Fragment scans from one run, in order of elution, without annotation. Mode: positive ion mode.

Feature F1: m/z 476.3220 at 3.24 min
strong (>30%): 150.1278
medium (5-30%): 91.0542 119.0856

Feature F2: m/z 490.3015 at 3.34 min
strong (>30%): 150.1278
medium (5-30%): 91.0543 119.0856

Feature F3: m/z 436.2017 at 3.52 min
strong (>30%): 150.1279
medium (5-30%): 91.0543 119.0857

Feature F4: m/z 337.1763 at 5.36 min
strong (>30%): 164.0708 182.0814
medium (5-30%): 124.0758 136.0758

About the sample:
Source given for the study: environmental samples
Mass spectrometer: Q Exactive
Material: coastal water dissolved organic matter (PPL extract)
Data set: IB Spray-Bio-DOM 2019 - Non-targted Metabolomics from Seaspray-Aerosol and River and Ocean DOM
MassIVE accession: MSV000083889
